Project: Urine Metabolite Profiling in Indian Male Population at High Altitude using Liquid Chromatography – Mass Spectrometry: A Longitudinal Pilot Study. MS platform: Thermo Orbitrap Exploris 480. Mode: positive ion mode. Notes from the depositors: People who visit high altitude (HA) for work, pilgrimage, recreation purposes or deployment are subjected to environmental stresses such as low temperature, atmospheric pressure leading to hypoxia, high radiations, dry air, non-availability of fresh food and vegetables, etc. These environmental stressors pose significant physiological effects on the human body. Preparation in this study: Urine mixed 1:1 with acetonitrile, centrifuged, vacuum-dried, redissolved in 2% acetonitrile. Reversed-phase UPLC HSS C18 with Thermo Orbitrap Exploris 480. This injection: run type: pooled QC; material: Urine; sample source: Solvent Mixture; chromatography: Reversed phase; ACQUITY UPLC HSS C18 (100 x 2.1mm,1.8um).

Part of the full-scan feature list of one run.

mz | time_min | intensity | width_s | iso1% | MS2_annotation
129.0661 | 5.26 | 5.1e7 | 7 | 5 |
551.2122 | 5.26 | 3.3e7 | 7 | 25 | C26H32N4NaO8+
266.1161 | 5.26 | 2.2e7 | 6 | - |
136.0759 | 5.27 | 3.0e7 | 5 | 7 | C8H10NO+
105.0336 | 5.27 | 3.0e7 | 8 | - |
147.0766 | 5.27 | 2.7e7 | 5 | 4 |
287.1008 | 5.29 | 3.1e7 | 9 | 16 |
456.2169 | 5.31 | 3.1e8 | 4 | 22 |
192.1056 | 5.31 | 2.5e8 | 5 | 7 | C8H18NO2S+
175.0790 | 5.31 | 1.4e8 | 3 | 9 | C8H15O2S+
180.0658 | 5.32 | 3.7e7 | 11 | - | C9H10NO3+
296.2149 | 5.32 | 2.8e7 | 4 | 40 |
338.0877 | 5.34 | 1.9e7 | 4 | 15 |
263.1031 | 5.36 | 1.1e8 | 4 | 14 | C13H15N2O4+
243.1342 | 5.40 | 6.8e8 | 4 | 12 | C11H19N2O4+
130.0501 | 5.40 | 6.2e7 | 4 | - | C5H8NO3+
226.1078 | 5.40 | 5.1e7 | 4 | 13 |
360.2025 | 5.40 | 2.9e7 | 4 | 19 | C17H30NO7+
225.1238 | 5.40 | 2.1e7 | 5 | 13 |
129.0661 | 5.40 | 2.0e7 | 5 | - |
388.2550 | 5.42 | 1.8e7 | 5 | 19 |
266.1391 | 5.45 | 9.5e7 | 4 | 14 | Benzoyl-carnitine, C14H20NO4 [M]+
318.1915 | 5.47 | 2.3e8 | 4 | 16 | CAR 8:1;O2, C15H27NO6 [M+H]+
300.1811 | 5.47 | 4.0e7 | 5 | 15 | CAR 8:2;O, C15H25NO5 [M+H]+
303.1015 | 5.47 | 2.7e7 | 4 | 13 | C12H19N2O5S+
102.1279 | 5.49 | 5.6e7 | 12 | - | C6H16N+
246.1705 | 5.50 | 2.2e7 | 5 | 12 | C12H24NO4+
289.1400 | 5.50 | 2.1e7 | 5 | 14 | C12H21N2O6+
459.1304 | 5.50 | 1.8e7 | 4 | 17 |
402.2343 | 5.52 | 1.8e7 | 4 | 15 |
401.1815 | 5.55 | 4.2e7 | 5 | 21 |
207.1384 | 5.55 | 4.0e7 | 5 | 13 | C13H19O2+
258.1705 | 5.60 | 1.1e8 | 5 | 14 | CAR 6:1, C13H23NO4 [M+H]+
275.1066 | 5.60 | 3.2e7 | 5 | 10 | C11H19N2O4S+
177.0549 | 5.61 | 1.1e8 | 5 | 10 |
252.0872 | 5.61 | 3.7e7 | 5 | 13 | C12H14NO5+
102.1279 | 5.65 | 4.9e7 | 8 | - | C6H16N+
432.2814 | 5.65 | 1.8e7 | 4 | 21 |
330.1917 | 5.66 | 1.1e8 | 5 | 17 | CAR 9:2;O2, C16H27NO6 [M+H]+
263.1396 | 5.66 | 4.5e7 | 6 | 13 |
279.1345 | 5.70 | 5.6e7 | 5 | 14 | C14H19N2O4+
340.1762 | 5.70 | 2.9e7 | 5 | 20 |
396.1874 | 5.70 | 2.6e7 | 5 | 16 | C16H30NO10+
243.1344 | 5.70 | 1.8e7 | 5 | 11 |
276.1270 | 5.71 | 4.6e7 | 5 | 12 | C12H22NO4S+
304.1297 | 5.73 | 2.3e8 | 5 | 17 |
220.0609 | 5.73 | 4.4e7 | 4 | 11 | C11H10NO4+
243.1232 | 5.73 | 4.0e7 | 5 | 12 |
422.2032 | 5.76 | 2.2e7 | 6 | 20 | C18H32NO10+
210.0765 | 5.76 | 2.1e7 | 4 | 11 | C10H12NO4+
102.1279 | 5.78 | 5.1e7 | 17 | - | C6H16N+
135.0443 | 5.78 | 5.1e7 | 4 | 8 |
336.1085 | 5.78 | 2.6e7 | 5 | 17 | C16H18NO7+
318.2282 | 5.78 | 1.8e7 | 6 | 14 | CAR 9:0;O, C16H31NO5 [M+H]+
550.2329 | 5.79 | 2.7e7 | 4 | 27 |
302.1967 | 5.81 | 1.4e8 | 7 | 16 | C15H28NO5+
245.1500 | 5.83 | 1.8e8 | 5 | 11 | C11H20N2O4 [M+H]+
340.1761 | 5.83 | 9.6e7 | 6 | 18 | C17H26NO6+
330.1918 | 5.83 | 2.3e7 | 11 | 16 | CAR 9:2;O2, C16H27NO6 [M+H]+
280.1219 | 5.83 | 2.0e7 | 5 | 11 | C11H22NO5S+
476.3076 | 5.84 | 2.4e7 | 4 | 20 |
373.1502 | 5.84 | 1.8e7 | 6 | 22 | C17H25O9+
326.1968 | 5.89 | 6.0e7 | 7 | 16 | CAR 10:3;O, C17H27NO5 [M+H]+
167.1069 | 5.89 | 3.6e7 | 5 | 9 | C10H15O2+
225.1098 | 5.89 | 2.4e7 | 5 | 12 |
149.0964 | 5.89 | 1.9e7 | 4 | 11 |
243.1231 | 5.91 | 8.1e7 | 5 | 13 | C12H19O5+
261.1337 | 5.91 | 3.5e7 | 5 | 15 | C12H21O6+
316.2124 | 5.91 | 3.4e7 | 6 | 17 |
283.1157 | 5.91 | 2.5e7 | 4 | 11 |
266.1028 | 5.94 | 7.4e7 | 5 | 14 | N-Phenylacetylglutamic acid, C13H15NO5 [M+H]+
438.2357 | 5.94 | 2.8e7 | 4 | 20 |
340.1761 | 5.97 | 8.2e7 | 5 | 19 |
260.1861 | 6.00 | 7.9e7 | 5 | 14 |
162.0552 | 6.02 | 3.2e7 | 5 | 10 | C9H8NO2+
520.3338 | 6.02 | 2.5e7 | 4 | 22 | undecaethylene glycol, C22H46O12 [M+NH4]+
342.1918 | 6.02 | 2.4e7 | 5 | 18 | CAR 10:3;O2, C17H27NO6 [M+H]+
326.1968 | 6.04 | 4.3e7 | 5 | 15 | CAR 10:3;O, C17H27NO5 [M+H]+
278.1425 | 6.04 | 3.4e7 | 5 | 13 | C12H24NO4S+
332.2073 | 6.05 | 6.4e7 | 5 | 16 | CAR 9:1;O2, C16H29NO6 [M+H]+
261.1602 | 6.05 | 3.3e7 | 4 | 14 | C15H21N2O2+
240.1235 | 6.05 | 2.4e7 | 5 | 11 | C12H18NO4+
319.1658 | 6.07 | 3.3e7 | 5 | 18 |
337.1764 | 6.08 | 3.5e7 | 5 | 18 | C17H25N2O5+
328.2124 | 6.13 | 1.2e8 | 5 | 18 | CAR 10:2;O, C17H29NO5 [M+H]+
102.1279 | 6.13 | 3.7e7 | 8 | - | C6H16N+
391.2634 | 6.15 | 1.9e7 | 11 | 21 | C19H39N2O4S+
332.2073 | 6.17 | 9.0e7 | 4 | 16 | CAR 9:1;O2, C16H29NO6 [M+H]+
297.1450 | 6.18 | 2.9e7 | 5 | 15 | C14H21N2O5+
564.3599 | 6.18 | 1.9e7 | 4 | 26 | C24H54NO13+
376.1611 | 6.18 | 1.8e7 | 6 | 17 | C16H26NO9+
176.0709 | 6.21 | 8.2e7 | 3 | 16 |
518.2242 | 6.21 | 2.9e7 | 5 | 26 | C23H36NO12+
261.1158 | 6.21 | 2.1e7 | 5 | 18 |
369.1297 | 6.23 | 3.4e8 | 4 | 17 | C16H21N2O8+
352.1033 | 6.23 | 2.8e7 | 5 | 18 | C16H18NO8+
130.0653 | 6.23 | 1.9e7 | 5 | 8 |
330.2281 | 6.25 | 3.9e7 | 8 | 18 | CAR 10:1;O, C17H31NO5 [M+H]+
283.1293 | 6.26 | 7.1e7 | 5 | 13 | C13H19N2O5+
257.1498 | 6.28 | 1.5e9 | 5 | 13 | C12H21N2O4+
240.1235 | 6.28 | 4.0e7 | 5 | 13 | C12H18NO4+
279.1319 | 6.28 | 2.3e7 | 5 | 14 | C12H20N2NaO4+
272.1861 | 6.30 | 7.9e7 | 5 | 14 | CAR 7:1, C14H25NO4 [M+H]+
478.2294 | 6.34 | 2.7e7 | 4 | 21 | C21H36NO11+
266.1029 | 6.34 | 1.8e7 | 4 | 12 |
316.2125 | 6.36 | 3.2e7 | 5 | 16 | CAR 9:1;O, C16H29NO5 [M+H]+
369.2392 | 6.38 | 6.9e7 | 5 | 19 | C19H33N2O5+
378.1768 | 6.38 | 2.3e7 | 7 | 16 | C16H28NO9+
275.1315 | 6.39 | 9.8e7 | 4 | 16 | C16H19ClN2 [M+H]+
466.1870 | 6.39 | 1.8e7 | 4 | 26 |
230.0736 | 6.39 | 1.8e7 | 4 | - |
344.2075 | 6.43 | 9.5e7 | 4 | 20 | CAR 10:2;O2, C17H29NO6 [M+H]+
363.1659 | 6.43 | 1.9e7 | 5 | 14 |
392.1561 | 6.44 | 5.2e7 | 5 | 17 | C16H26NO10+
169.1226 | 6.44 | 1.9e7 | 6 | 11 | C10H17O2+
269.1501 | 6.46 | 2.3e8 | 4 | 14 | C13H21N2O4+
394.1717 | 6.46 | 3.6e7 | 6 | 17 |
304.2124 | 6.47 | 1.7e8 | 5 | 15 | CAR 8:0;O, C15H29NO5 [M+H]+
302.1427 | 6.47 | 8.4e7 | 5 | 15 | C14H24NO4S+
433.2377 | 6.47 | 5.9e7 | 4 | 22 | C20H37N2O6S+
272.1861 | 6.49 | 3.1e8 | 5 | 15 | CAR 7:1, C14H25NO4 [M+H]+
330.2282 | 6.49 | 5.3e7 | 12 | 16 | CAR 10:1;O, C17H31NO5 [M+H]+
284.1861 | 6.51 | 1.8e8 | 4 | 16 | CAR 8:2, C15H25NO4 [M+H]+
474.2531 | 6.51 | 2.3e7 | 4 | 20 |
456.2425 | 6.51 | 1.9e7 | 4 | 19 |
271.1658 | 6.54 | 4.6e7 | 5 | 14 | C13H23N2O4+
375.2625 | 6.54 | 4.2e7 | 3 | 43 |
119.0857 | 6.54 | 3.4e7 | 4 | 7 |
396.1696 | 6.54 | 2.3e7 | 4 | 17 |
249.1490 | 6.54 | 2.2e7 | 4 | 18 |
305.1138 | 6.54 | 1.9e7 | 4 | - |
231.1384 | 6.54 | 1.8e7 | 4 | 19 |
267.1344 | 6.56 | 1.1e8 | 5 | 13 | C13H19N2O4+
462.2344 | 6.56 | 7.0e7 | 8 | 21 | C21H36NO10+
239.1395 | 6.56 | 2.7e7 | 5 | - |
332.2438 | 6.56 | 2.2e7 | 8 | 19 |
346.2231 | 6.57 | 7.3e7 | 5 | 19 | CAR 10:1;O2, C17H31NO6 [M+H]+
344.2439 | 6.57 | 6.0e7 | 5 | 18 | CAR 11:1;O, C18H33NO5 [M+H]+
316.2124 | 6.57 | 3.6e7 | 6 | 17 |
380.1924 | 6.57 | 1.9e7 | 5 | 17 |
259.1657 | 6.59 | 1.4e8 | 5 | 13 |
342.2282 | 6.59 | 9.8e7 | 5 | 19 | CAR 11:2;O, C18H31NO5 [M+H]+
372.2389 | 6.59 | 6.2e7 | 4 | 18 | CAR 12:2;O2, C19H33NO6 [M+H]+
304.1583 | 6.59 | 2.7e7 | 4 | - |
272.1862 | 6.60 | 5.0e7 | 4 | - | CAR 7:1, C14H25NO4 [M+H]+
385.1866 | 6.60 | 3.0e7 | 4 | - |
302.1968 | 6.62 | 5.9e7 | 5 | 17 | CAR 8:1;O, C15H27NO5 [M+H]+
267.1233 | 6.62 | 3.3e7 | 5 | 13 | C14H19O5+
354.2283 | 6.62 | 3.2e7 | 6 | 19 |
478.1929 | 6.62 | 2.7e7 | 5 | 28 |
447.1983 | 6.64 | 4.1e7 | 7 | 20 |
285.1338 | 6.64 | 2.2e7 | 5 | 15 | C14H21O6+
265.1440 | 6.64 | 1.9e7 | 4 | 20 |
247.1081 | 6.67 | 7.4e7 | 5 | 14 |
444.1874 | 6.67 | 5.1e7 | 5 | 23 | C20H30NO10+
170.0602 | 6.69 | 1.2e9 | 4 | 12 |
245.0924 | 6.69 | 5.1e8 | 4 | 14 |
489.1779 | 6.69 | 5.0e7 | 4 | - |
376.2702 | 6.69 | 3.2e7 | 4 | 19 |
504.2085 | 6.69 | 3.2e7 | 5 | 26 | C22H34NO12+
368.1533 | 6.69 | 2.3e7 | 4 | 20 |
326.1968 | 6.69 | 2.1e7 | 5 | 16 |
671.2455 | 6.69 | 1.9e7 | 4 | - |
274.2018 | 6.70 | 9.8e7 | 4 | 15 |
685.2613 | 6.70 | 3.6e7 | 4 | 44 |
131.0494 | 6.70 | 2.5e7 | 4 | - |
458.2031 | 6.72 | 2.8e7 | 5 | - |
501.2090 | 6.72 | 2.3e7 | 4 | 21 |
424.2187 | 6.74 | 9.9e7 | 4 | 21 | C18H34NO10+
220.1370 | 6.74 | 6.9e7 | 4 | - |
389.1815 | 6.74 | 5.7e7 | 4 | 19 | C18H29O9+
407.1921 | 6.74 | 4.8e7 | 4 | 23 |
203.1104 | 6.74 | 3.9e7 | 4 | - |
294.1705 | 6.74 | 2.5e7 | 7 | 16 |
231.1595 | 6.74 | 2.5e7 | 4 | - |
371.1709 | 6.74 | 2.4e7 | 4 | 21 |
328.2124 | 6.75 | 1.5e8 | 6 | 15 | CAR 10:2;O, C17H29NO5 [M+H]+
343.2234 | 6.75 | 4.0e7 | 4 | - |
490.2956 | 6.75 | 2.9e7 | 4 | - |
472.1823 | 6.75 | 2.9e7 | 4 | 22 |
125.0963 | 6.75 | 2.2e7 | 6 | - |
330.2280 | 6.77 | 2.1e8 | 5 | 19 | CAR 10:1;O, C17H31NO5 [M+H]+
129.0661 | 6.77 | 5.1e7 | 4 | - |
293.1477 | 6.77 | 3.9e7 | 5 | 12 | C13H22N2NaO4+
253.1551 | 6.77 | 3.5e7 | 5 | 10 |
173.0559 | 6.77 | 2.2e7 | 5 | - |
272.1631 | 6.77 | 2.2e7 | 4 | - |
271.1654 | 6.79 | 3.5e9 | 5 | 14 | C13H23N2O4+
254.1392 | 6.79 | 1.0e8 | 5 | 14 |
130.0501 | 6.79 | 7.9e7 | 4 | 6 | C5H8NO3+
541.3241 | 6.79 | 3.7e7 | 5 | - |
239.1395 | 6.79 | 2.2e7 | 5 | 13 |
563.3060 | 6.79 | 1.8e7 | 3 | - |
395.2549 | 6.79 | 1.8e7 | 5 | 22 |
374.2545 | 6.80 | 1.3e8 | 4 | 19 | CAR 12:1;O2, C19H35NO6 [M+H]+
332.2438 | 6.80 | 6.2e7 | 4 | 20 |
398.2004 | 6.80 | 2.0e7 | 4 | 23 |
281.1501 | 6.82 | 4.7e7 | 5 | 15 | C14H21N2O4+
286.2015 | 6.84 | 3.6e9 | 4 | 16 | CAR 8:1, C15H27NO4 [M+H]+
458.2028 | 6.84 | 3.7e8 | 5 | 21 | C21H32NO10+
